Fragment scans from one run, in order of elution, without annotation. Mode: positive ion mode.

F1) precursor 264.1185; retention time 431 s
peak_list = [
    (202.9859,53),
    (220.9938,90),
    (232.0921,192),
    (232.9260,110),
    (233.0783,46),
    (250.1028,999),
    (250.9388,43),
    (251.0096,47),
    (264.1192,52)
]

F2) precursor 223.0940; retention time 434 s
peak_list = [
    (84.9596,327),
    (89.9404,35),
    (90.9478,56),
    (102.9705,42),
    (104.9514,47),
    (105.9350,45),
    (127.9563,36),
    (144.9916,31),
    (145.9667,120),
    (149.0235,67),
    (149.9604,64),
    (159.9832,49),
    (162.9967,97),
    (163.0287,60),
    (163.9754,148),
    (177.9644,225),
    (177.9968,49),
    (181.9884,52),
    (190.9928,46),
    (191.9777,65),
    (195.9753,68),
    (205.0084,31),
    (205.0877,38),
    (208.9538,68),
    (223.0936,999)
]

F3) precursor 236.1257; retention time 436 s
peak_list = [
    (59.0275,11),
    (59.0343,9),
    (84.9592,8),
    (90.9769,10),
    (163.0009,8),
    (174.9538,39),
    (178.9477,8),
    (188.9691,11),
    (190.9508,13),
    (190.9970,24),
    (191.9671,21),
    (192.9642,105),
    (203.9698,12),
    (204.9646,62),
    (205.0111,14),
    (206.0944,9),
    (206.9799,42),
    (208.9585,31),
    (218.9812,18),
    (221.9767,31),
    (222.9748,182),
    (224.1027,21),
    (236.1259,999)
]

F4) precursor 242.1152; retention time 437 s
peak_list = [
    (55.9347,47),
    (183.9120,525),
    (196.9207,72),
    (201.9224,324),
    (203.9368,88),
    (210.0804,139),
    (210.9450,51),
    (214.9303,65),
    (219.9326,115),
    (227.9385,248),
    (228.0904,999),
    (229.0911,41),
    (229.9162,78)
]

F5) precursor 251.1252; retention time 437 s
peak_list = [
    (98.9840,138),
    (174.9530,62),
    (176.9696,41),
    (188.9686,376),
    (192.9648,142),
    (193.0833,462),
    (204.9651,68),
    (205.0116,98),
    (206.9796,999),
    (207.9793,88),
    (218.9799,356),
    (220.9960,91),
    (222.9793,77),
    (232.9273,42),
    (236.9905,713),
    (237.9917,61)
]

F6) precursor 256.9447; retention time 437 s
peak_list = [
    (84.9598,179),
    (182.9057,40),
    (186.9374,41),
    (200.9196,88),
    (204.9485,62),
    (210.9511,80),
    (211.0833,141),
    (214.9336,76),
    (216.9140,92),
    (224.9176,71),
    (228.0905,130),
    (229.0939,999),
    (234.9240,83),
    (242.9288,593),
    (243.1080,41),
    (247.1043,394)
]

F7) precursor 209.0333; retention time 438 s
peak_list = [
    (84.9597,999),
    (98.9866,74),
    (102.9703,151),
    (120.9807,47),
    (144.9908,134),
    (163.0018,357),
    (177.0101,53),
    (181.0088,42)
]

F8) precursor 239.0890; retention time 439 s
peak_list = [
    (84.9600,37),
    (89.0593,20),
    (90.9769,19),
    (194.9620,85),
    (206.9632,46),
    (207.0995,48),
    (208.9763,28),
    (210.9563,29),
    (220.9779,21),
    (221.1166,19),
    (224.9709,167),
    (230.1230,39),
    (239.0895,999)
]

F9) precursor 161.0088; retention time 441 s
peak_list = [
    (80.9446,70),
    (84.9593,51),
    (88.0213,52),
    (96.9377,288),
    (101.0592,50),
    (103.9393,46),
    (113.0184,135),
    (114.9484,210),
    (115.0145,999),
    (116.9656,172),
    (119.0157,98),
    (121.9499,46),
    (127.0346,416),
    (129.0304,831),
    (129.0516,46),
    (130.9818,108),
    (131.9522,45),
    (132.9585,279),
    (132.9777,52),
    (133.0251,219),
    (133.0638,85),
    (144.9977,90),
    (146.9728,219),
    (146.9929,391),
    (147.0182,136),
    (147.0410,83),
    (159.0134,556),
    (161.0099,180)
]

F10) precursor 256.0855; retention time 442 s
peak_list = [
    (84.9598,87),
    (196.9217,52),
    (210.0785,130),
    (214.9311,62),
    (216.9109,45),
    (228.0903,999),
    (241.9302,44),
    (242.9286,249),
    (246.1010,354),
    (256.0838,317)
]

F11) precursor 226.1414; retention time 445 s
peak_list = [
    (84.9599,57),
    (90.9768,110),
    (194.1149,999),
    (226.1436,285)
]

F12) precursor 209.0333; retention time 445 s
peak_list = [
    (84.9597,999),
    (98.9865,68),
    (102.9702,151),
    (144.9943,140),
    (149.0123,41),
    (162.9995,334),
    (177.0088,45),
    (181.0068,47)
]

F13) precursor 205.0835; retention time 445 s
peak_list = [
    (83.9297,45),
    (84.9598,142),
    (96.9628,67),
    (127.9555,79),
    (140.9536,49),
    (144.9588,44),
    (144.9931,55),
    (145.9664,212),
    (158.9641,101),
    (159.0160,72),
    (159.9463,78),
    (163.0027,133),
    (163.9774,208),
    (172.9845,115),
    (175.0012,47),
    (176.9804,89),
    (177.9564,414),
    (181.9880,43),
    (187.0013,47),
    (190.9961,999),
    (191.9706,351),
    (205.0820,347)
]

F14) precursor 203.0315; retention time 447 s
peak_list = [
    (84.9592,174),
    (92.9496,71),
    (108.9411,69),
    (110.9572,123),
    (143.9733,50),
    (144.9975,112),
    (146.9957,61),
    (156.9638,134),
    (157.0196,48),
    (158.9908,57),
    (161.0108,115),
    (170.9906,137),
    (171.0641,143),
    (173.0076,68),
    (174.9850,126),
    (175.9606,68),
    (185.0075,128),
    (185.1341,68),
    (188.9995,999),
    (189.9772,49)
]

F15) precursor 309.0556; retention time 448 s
peak_list = [
    (90.9767,215),
    (159.0652,102),
    (181.0473,261),
    (197.0399,55),
    (241.0681,999),
    (242.0725,49)
]

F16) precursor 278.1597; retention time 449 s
peak_list = [
    (60.0810,999),
    (61.0399,622),
    (80.9477,44),
    (84.9598,199),
    (149.0239,86),
    (158.9285,217),
    (159.0641,143),
    (176.9387,88),
    (186.9233,113),
    (204.9321,115),
    (214.9187,154),
    (222.9433,52),
    (232.9279,876),
    (232.9815,51),
    (246.9436,73),
    (250.9379,434)
]

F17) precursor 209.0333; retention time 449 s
peak_list = [
    (84.9596,999),
    (98.9867,67),
    (102.9700,146),
    (116.9996,41),
    (144.9907,141),
    (149.0120,42),
    (163.0004,349),
    (177.0083,55),
    (181.0072,44)
]

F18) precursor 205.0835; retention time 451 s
peak_list = [
    (83.9295,42),
    (84.9595,118),
    (87.0437,50),
    (96.9627,75),
    (101.0593,46),
    (102.9481,40),
    (127.9558,77),
    (140.9529,52),
    (144.9921,62),
    (145.9665,257),
    (158.9649,107),
    (159.0147,76),
    (159.9460,71),
    (163.0025,103),
    (163.9768,205),
    (172.9846,106),
    (176.9787,81),
    (177.9565,411),
    (181.9873,58),
    (187.0024,49),
    (190.9961,999),
    (191.9704,323),
    (205.0826,281)
]

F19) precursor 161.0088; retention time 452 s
peak_list = [
    (80.9451,61),
    (84.9596,42),
    (88.0220,48),
    (96.9375,239),
    (97.0051,49),
    (98.9577,50),
    (101.0221,48),
    (103.9399,47),
    (113.0187,143),
    (114.9483,205),
    (115.0146,999),
    (116.9659,124),
    (119.0188,77),
    (127.0345,388),
    (128.9651,44),
    (129.0302,800),
    (130.9813,98),
    (132.9578,303),
    (132.9769,44),
    (133.0248,196),
    (133.0654,61),
    (144.9980,54),
    (146.9736,178),
    (146.9938,361),
    (147.0207,111),
    (147.0417,82),
    (159.0131,507),
    (161.0094,105)
]

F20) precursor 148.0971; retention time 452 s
peak_list = [
    (84.9596,999),
    (102.9701,164),
    (120.9806,44)
]

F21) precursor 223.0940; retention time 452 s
peak_list = [
    (84.9596,187),
    (89.9408,14),
    (90.9474,33),
    (102.9702,21),
    (105.9353,32),
    (134.9594,25),
    (145.9672,77),
    (149.0233,39),
    (149.9608,57),
    (159.9828,17),
    (162.9957,74),
    (163.0294,41),
    (163.9761,83),
    (167.9723,21),
    (177.0081,24),
    (177.9646,130),
    (177.9977,26),
    (191.0257,38),
    (195.9768,44),
    (205.0852,38),
    (208.9562,29),
    (209.0401,20),
    (223.0936,999)
]

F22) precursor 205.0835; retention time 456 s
peak_list = [
    (83.9296,48),
    (84.9597,135),
    (96.9624,81),
    (102.9484,42),
    (127.9565,92),
    (140.9535,52),
    (144.9931,62),
    (145.9668,250),
    (158.9645,129),
    (159.0134,90),
    (159.9452,77),
    (163.0029,100),
    (163.9771,234),
    (172.9845,113),
    (175.0021,49),
    (176.9798,80),
    (177.9562,456),
    (181.9879,44),
    (187.0020,53),
    (190.9961,999),
    (191.9708,401),
    (205.0821,300)
]

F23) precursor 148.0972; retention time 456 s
peak_list = [
    (84.9597,999),
    (102.9702,163),
    (120.9808,47)
]

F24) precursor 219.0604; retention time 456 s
peak_list = [
    (84.9599,43),
    (175.0010,155),
    (186.9995,146),
    (190.9949,159),
    (205.0115,999),
    (206.0145,44),
    (219.0621,792)
]

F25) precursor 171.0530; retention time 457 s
peak_list = [
    (72.0443,43),
    (78.9496,51),
    (83.0853,47),
    (88.9525,223),
    (89.0710,93),
    (112.9657,81),
    (114.9711,80),
    (115.9702,40),
    (128.9866,110),
    (129.9857,51),
    (143.0023,72),
    (155.0019,64),
    (157.0179,999),
    (158.0169,450)
]

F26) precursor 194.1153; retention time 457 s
peak_list = [
    (84.9597,999),
    (102.9700,172),
    (103.9394,84),
    (120.9809,49),
    (121.9501,50),
    (134.9958,78),
    (135.0441,150),
    (147.9655,116),
    (148.9755,137),
    (162.9974,62),
    (165.9759,71),
    (166.9861,55),
    (194.1171,413)
]

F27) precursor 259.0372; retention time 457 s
peak_list = [
    (84.9593,62),
    (211.0072,82),
    (215.0776,147),
    (229.0182,150),
    (229.0793,86),
    (233.0863,91),
    (247.0264,999)
]

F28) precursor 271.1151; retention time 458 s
peak_list = [
    (83.0103,74),
    (84.9596,169),
    (103.0989,38),
    (123.0418,79),
    (125.0216,64),
    (137.0571,108),
    (197.0786,479),
    (200.9173,141),
    (201.9140,110),
    (211.0680,63),
    (218.9283,59),
    (219.9262,49),
    (220.0097,80),
    (224.9665,72),
    (228.9094,55),
    (230.9056,64),
    (239.0647,115),
    (242.9075,81),
    (256.9069,226),
    (257.0163,100),
    (257.0728,67),
    (257.9048,157),
    (259.8767,44),
    (271.1185,999)
]

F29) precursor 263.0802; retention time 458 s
peak_list = [
    (84.9597,89),
    (174.8991,48),
    (192.9104,70),
    (195.0316,64),
    (213.0432,337),
    (216.9509,56),
    (231.0535,999),
    (234.9609,77),
    (245.0699,60),
    (248.9005,54),
    (248.9661,90),
    (249.0644,291)
]

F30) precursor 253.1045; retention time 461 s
peak_list = [
    (84.9598,188),
    (90.9762,51),
    (98.9845,225),
    (123.0416,999),
    (160.9227,60),
    (165.0517,202),
    (190.9666,150),
    (193.0815,43),
    (194.9593,63),
    (195.0986,53),
    (206.9276,150),
    (208.9773,245),
    (210.9492,45),
    (220.9784,89),
    (221.1173,52),
    (224.9327,159),
    (238.9411,165),
    (238.9887,141)
]

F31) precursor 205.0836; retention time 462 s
peak_list = [
    (83.9296,47),
    (84.9598,136),
    (96.9630,76),
    (102.9484,41),
    (127.9559,93),
    (140.9520,58),
    (144.9588,45),
    (144.9925,61),
    (145.9665,243),
    (158.9639,129),
    (159.0154,97),
    (159.9458,79),
    (163.0017,114),
    (163.9768,218),
    (172.9845,111),
    (175.0022,44),
    (176.9793,82),
    (177.9563,494),
    (181.9875,43),
    (187.0024,54),
    (190.9959,999),
    (191.9706,359),
    (205.0818,180)
]

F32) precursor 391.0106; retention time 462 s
peak_list = [
    (149.0233,160),
    (226.9692,49),
    (244.9801,999),
    (245.9808,41),
    (391.0095,569)
]

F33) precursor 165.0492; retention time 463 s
peak_list = [
    (84.9596,999),
    (102.9702,151),
    (116.9858,59),
    (120.9808,43),
    (134.9963,73)
]

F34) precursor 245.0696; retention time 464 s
peak_list = [
    (55.9345,68),
    (84.9594,144),
    (90.9769,41),
    (157.0962,132),
    (168.9253,87),
    (183.9118,999),
    (183.9490,46),
    (185.9281,111),
    (186.9360,55),
    (195.0338,97),
    (198.9869,185),
    (199.0819,107),
    (199.9435,331),
    (201.9222,517),
    (201.9637,43),
    (203.0606,47),
    (203.9372,209),
    (212.9478,63),
    (213.0454,447),
    (213.9599,316),
    (214.0451,42),
    (217.0333,47),
    (217.0912,82),
    (217.9540,678),
    (219.9327,163),
    (230.9534,75),
    (231.0513,912),
    (231.9689,313)
]

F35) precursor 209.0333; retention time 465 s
peak_list = [
    (84.9597,999),
    (98.9866,70),
    (102.9703,155),
    (120.9810,42),
    (144.9906,115),
    (162.9999,323),
    (177.0081,55),
    (181.0075,48)
]

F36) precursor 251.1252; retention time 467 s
peak_list = [
    (84.9597,49),
    (98.9840,173),
    (174.9548,70),
    (188.9693,360),
    (192.9649,130),
    (204.9664,67),
    (205.0130,110),
    (206.9798,999),
    (207.9801,82),
    (218.9808,339),
    (220.9948,79),
    (222.9791,80),
    (232.9299,41),
    (236.9907,660),
    (237.9946,50),
    (251.1279,527)
]

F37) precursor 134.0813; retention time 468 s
peak_list = [
    (84.9596,999),
    (102.9702,170),
    (120.9808,44)
]

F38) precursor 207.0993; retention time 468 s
peak_list = [
    (84.9598,352),
    (98.9594,208),
    (100.9908,79),
    (102.9704,36),
    (119.0014,41),
    (128.9567,47),
    (128.9868,53),
    (133.1029,36),
    (142.9491,98),
    (146.9677,212),
    (146.9958,76),
    (147.9691,50),
    (160.9596,172),
    (161.0120,75),
    (162.0088,42),
    (164.9792,132),
    (165.0056,165),
    (174.9933,69),
    (175.0285,47),
    (177.9563,53),
    (178.9576,311),
    (179.9559,47),
    (183.0186,65),
    (192.9733,185),
    (193.0029,122),
    (193.0362,44),
    (193.9727,61),
    (207.0991,999)
]

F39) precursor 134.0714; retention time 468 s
peak_list = [
    (84.9596,999),
    (88.0757,42),
    (102.9701,168),
    (120.9807,41),
    (134.0710,212)
]

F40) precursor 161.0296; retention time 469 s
peak_list = [
    (80.9451,53),
    (88.0216,56),
    (96.9377,236),
    (103.9393,56),
    (105.0035,42),
    (113.0191,155),
    (114.9483,177),
    (115.0146,999),
    (116.9656,137),
    (119.0188,69),
    (121.9501,41),
    (127.0346,420),
    (129.0303,907),
    (130.9812,92),
    (132.9580,256),
    (132.9776,49),
    (133.0247,192),
    (133.0646,59),
    (144.9987,74),
    (146.9732,179),
    (146.9934,369),
    (147.0184,113),
    (147.0414,87),
    (159.0134,520)
]

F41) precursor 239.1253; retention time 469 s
peak_list = [
    (84.9598,349),
    (90.9772,169),
    (111.0054,121),
    (123.0418,140),
    (133.0843,141),
    (176.9501,103),
    (179.0691,243),
    (181.0867,165),
    (181.9184,221),
    (194.9626,578),
    (197.0128,148),
    (199.9284,127),
    (206.9627,130),
    (207.0993,996),
    (208.9762,144),
    (210.9561,129),
    (221.1168,248),
    (224.9713,999)
]

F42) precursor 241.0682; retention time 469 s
peak_list = [
    (55.9348,73),
    (84.9594,69),
    (105.0334,96),
    (159.0658,187),
    (168.9257,42),
    (181.0470,710),
    (183.9122,999),
    (185.9278,64),
    (196.9184,91),
    (201.9221,588),
    (203.9368,152),
    (209.1143,62),
    (209.9292,61),
    (212.9335,49),
    (213.9232,79),
    (219.9341,212),
    (226.9524,142),
    (227.0577,42),
    (227.9375,494),
    (229.9164,156)
]

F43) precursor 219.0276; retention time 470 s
peak_list = [
    (84.9598,46),
    (175.0011,158),
    (186.9999,156),
    (190.9939,169),
    (205.0115,999)
]

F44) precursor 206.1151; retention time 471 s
peak_list = [
    (67.9347,39),
    (83.9297,85),
    (84.9595,79),
    (98.9590,40),
    (102.9481,86),
    (116.0521,39),
    (119.9512,66),
    (127.9557,155),
    (130.9428,34),
    (132.9577,44),
    (142.9487,37),
    (144.9583,89),
    (145.9664,503),
    (146.0813,64),
    (146.9689,59),
    (159.9458,132),
    (160.9589,50),
    (163.9771,390),
    (164.9782,40),
    (165.0075,46),
    (173.9623,61),
    (177.9562,835),
    (177.9917,36),
    (178.9569,64),
    (181.9878,85),
    (191.9706,674),
    (192.9726,57),
    (206.1148,999)
]

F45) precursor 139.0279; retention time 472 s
peak_list = [
    (74.0964,999),
    (84.9598,413),
    (88.9525,532),
    (90.9522,48),
    (96.0785,89),
    (97.0640,74),
    (102.9697,83),
    (106.9628,108),
    (111.0233,201),
    (112.9656,53),
    (114.0890,213),
    (121.0412,49),
    (125.0390,224)
]

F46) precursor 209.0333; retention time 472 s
peak_list = [
    (84.9596,999),
    (98.9865,60),
    (102.9701,148),
    (144.9905,120),
    (149.0123,40),
    (163.0001,331),
    (177.0073,51)
]

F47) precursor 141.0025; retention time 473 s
peak_list = [
    (74.0959,101),
    (75.0995,262),
    (95.0846,101),
    (96.9624,180),
    (99.0025,74),
    (113.0189,999),
    (116.9666,77),
    (127.0342,699)
]

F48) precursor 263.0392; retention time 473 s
peak_list = [
    (80.9451,112),
    (84.9596,137),
    (105.0334,425),
    (116.9661,138),
    (144.9971,46),
    (174.8998,66),
    (192.9107,95),
    (216.9519,71),
    (231.0103,190),
    (231.0549,54),
    (234.9613,87),
    (248.9003,80),
    (248.9681,91),
    (249.0222,999),
    (250.0293,60),
    (263.0377,42)
]

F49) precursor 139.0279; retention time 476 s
peak_list = [
    (74.0964,999),
    (84.9596,308),
    (88.9523,413),
    (96.0788,45),
    (97.0652,40),
    (102.9703,58),
    (106.9629,95),
    (111.0234,200),
    (111.0397,40),
    (114.0887,184),
    (125.0388,220)
]

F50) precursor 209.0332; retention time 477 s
peak_list = [
    (84.9596,999),
    (98.9865,69),
    (102.9700,156),
    (144.9903,130),
    (162.9990,345),
    (177.0085,50),
    (181.0075,40)
]

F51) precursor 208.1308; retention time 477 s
peak_list = [
    (84.9596,999),
    (98.9863,59),
    (102.9701,143),
    (144.9903,119),
    (162.9981,307),
    (177.0074,50),
    (181.0043,43),
    (208.1309,932)
]

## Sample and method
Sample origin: Mus musculus
Instrument: Q Exactive HF
Material: pancreatic islets
Dataset: Metabolomics Workbench ST001314 - GNPS Metabolomic Profiles of Pancreatic b-Cells and Islets Exposed to Arsenic, Islets (part-II)
